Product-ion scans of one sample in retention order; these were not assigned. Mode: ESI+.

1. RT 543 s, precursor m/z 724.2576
Mass: 101.0704 415.1161 667.2010 683.2308 684.2346 685.2287 686.2369
INTENSITY: 90 30 85 1000 244 475 122

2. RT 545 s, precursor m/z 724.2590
Mass: 101.0714 627.1799 667.1956 668.1929 669.1997 683.2344 684.2352 685.2290 686.2305 687.2731
INTENSITY: 47 45 62 40 41 1000 425 530 111 30

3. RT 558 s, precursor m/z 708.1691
Mass: 167.0548 209.0227 223.0600 227.0427 301.0584 302.0582 303.0219 341.0164 355.0682 356.0715 357.0705 358.0673 359.0258 359.0638 361.0307 374.0966 376.0815 708.1692
INTENSITY: 76 33 66 37 84 44 35 39 60 79 144 107 60 73 48 36 45 1000

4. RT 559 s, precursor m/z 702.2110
Mass: 167.0549 223.0648 225.0410 281.0485 285.0098 297.0915 299.0621 300.0587 301.0592 355.0673 356.0685 357.0698 359.0288 360.0304 371.0987 373.0869 429.0866 431.0861
INTENSITY: 300 371 402 219 669 165 1000 303 165 993 531 249 718 241 354 231 292 211

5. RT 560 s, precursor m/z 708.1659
Mass: 124.9965 132.1020 145.0087 145.0970 179.0786 238.8589 300.0655 301.0621 304.0372 356.0690 358.0701 359.0697 373.0991 432.0907 433.3499 445.9298 684.9402 708.1705
INTENSITY: 94 87 98 87 105 119 217 221 149 278 131 132 128 124 89 100 111 1000

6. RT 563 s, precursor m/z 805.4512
Mass: 120.0816 138.1121 184.0738 184.8924 258.0521 271.2253 285.1205 299.1383 300.1431 300.7830 316.0094 342.7799 365.9050 413.3079 446.8632 801.5232 801.5690 802.0418
INTENSITY: 57 58 102 83 55 65 89 1000 116 55 67 62 71 94 59 55 56 133

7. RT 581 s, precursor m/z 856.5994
Mass: 157.1199 175.1296 233.1743 331.2468 389.2430 417.2473 447.3024 448.2800 475.2835 476.3005 533.3334 591.3738 679.4594 680.4625 737.5032 764.4927 765.4877 853.5809
INTENSITY: 1000 456 826 411 475 706 756 598 475 392 497 624 810 443 551 579 544 392

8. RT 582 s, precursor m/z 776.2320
Mass: 167.0549 223.0640 225.0455 281.0500 285.0094 299.0613 300.0618 341.0176 355.0695 356.0687 357.0668 359.0288 360.0265 371.1011 373.0819 415.0388 429.0885 430.0889
INTENSITY: 149 488 197 121 290 712 185 168 1000 396 199 526 165 360 211 116 322 126

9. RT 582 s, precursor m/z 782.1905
Mass: 167.0567 223.0612 224.0649 285.0052 286.0124 287.0086 299.0615 301.0637 302.0604 355.0722 356.0711 357.0677 358.0685 362.0214 372.1050 373.0954 433.0891 782.1894
INTENSITY: 67 102 110 63 83 72 192 93 78 187 149 254 134 71 62 76 80 1000

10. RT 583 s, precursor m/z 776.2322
Mass: 167.0533 223.0625 225.0450 281.0488 285.0086 297.0799 299.0598 303.0222 341.0208 355.0705 356.0726 357.0672 359.0273 360.0244 371.1007 373.0845 429.0929 430.0843
INTENSITY: 125 271 102 126 234 175 479 161 94 1000 293 147 456 108 250 80 158 82

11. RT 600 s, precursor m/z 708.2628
Mass: 333.0643 417.1213 433.1224 435.1189 651.2092 652.2079 653.2058 667.2357 667.7333 668.2418 668.7373 669.2368 670.2421 671.2241 672.2245 685.2498 686.2469 708.2566
INTENSITY: 35 38 59 38 111 35 33 1000 57 327 78 477 131 51 34 62 66 33

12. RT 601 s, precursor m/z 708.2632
Mass: 317.0354 333.0688 651.2110 652.2136 653.2090 667.2358 667.7401 668.2391 668.7328 669.2358 670.2364 671.2175 685.2446 686.2466 708.2722
INTENSITY: 38 38 50 37 38 1000 67 405 39 495 105 53 99 32 45

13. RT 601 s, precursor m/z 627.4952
Mass: 134.0219 146.0180 154.0637 160.0858 184.8915 213.1791 235.1309 249.1446 275.1718 299.0631 324.7960 344.7631 475.2905 545.4509 624.0462 625.0311 625.4737 627.5006
INTENSITY: 71 70 60 60 95 62 111 72 62 108 60 62 60 73 196 71 270 1000

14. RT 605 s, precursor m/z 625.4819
Mass: 233.1494 331.9523 393.9692 455.9918 475.9929 477.9922 540.0092 541.0150 558.0220 622.0305 623.0308 625.4775
INTENSITY: 35 44 64 38 36 72 130 54 42 1000 502 92

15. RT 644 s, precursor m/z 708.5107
Mass: 383.1422 439.2025 440.2040 495.2653 495.3317 496.2683 497.2667 551.3293 552.3308 553.3348 607.3895 608.3929 609.3915 663.4492 664.4545 665.4523
INTENSITY: 35 171 45 790 34 205 61 1000 477 75 869 409 66 602 175 56

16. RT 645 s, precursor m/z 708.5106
Mass: 439.2027 495.2656 496.2697 497.2749 551.3288 552.3329 553.3329 607.3911 608.3940 609.3971 663.4516 664.4605 665.4633
INTENSITY: 182 956 238 48 1000 305 63 768 338 66 580 193 81

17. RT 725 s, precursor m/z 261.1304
Mass: 108.0486 136.0914 146.0833 148.0882 162.0649 163.1244 174.0829 177.0918 179.0883 189.1247 202.1384 205.1131 232.0774 245.1497 259.1396 259.1680 261.1304
INTENSITY: 63 49 59 50 42 39 41 90 103 42 52 65 50 72 51 44 1000

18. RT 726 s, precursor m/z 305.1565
Mass: 109.0756 111.0904 184.8849 192.1514 198.0658 241.0862 305.1552
INTENSITY: 59 68 47 56 71 59 1000

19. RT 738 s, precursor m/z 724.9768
Mass: 582.0170 602.0209 663.9633 681.9506 683.9520 684.9610 685.9496 701.9608 702.9608 703.9594 704.9493 711.9581 713.9586
INTENSITY: 64 48 49 111 164 34 69 1000 156 335 33 118 59

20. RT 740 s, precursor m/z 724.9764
Mass: 582.0140 602.0203 637.9437 663.9358 681.9545 683.9524 684.9532 685.9515 701.9612 702.9625 703.9604 704.9682 711.9572 713.9543 724.9828
INTENSITY: 109 57 46 34 111 207 35 61 1000 134 483 39 90 56 32

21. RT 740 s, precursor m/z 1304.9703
Mass: 683.9519 684.9561 685.9474 701.9622 702.9606 703.9577 704.9620 711.9556 713.9558 1304.9691
INTENSITY: 151 38 66 1000 130 396 40 106 36 158

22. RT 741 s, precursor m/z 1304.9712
Mass: 683.9496 684.9473 685.9493 701.9611 702.9662 703.9600 711.9581 713.9488 1304.9711
INTENSITY: 191 38 60 1000 157 428 88 31 190

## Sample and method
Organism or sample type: Mus musculus
MS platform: impact
Extract: methanol-water (1:1)
Method: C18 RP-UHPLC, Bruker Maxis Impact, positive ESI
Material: caecum tissue
Health: healthy
Title: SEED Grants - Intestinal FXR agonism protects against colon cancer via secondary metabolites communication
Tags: SEED Grants, Mouse, GNPS, Metabolomics
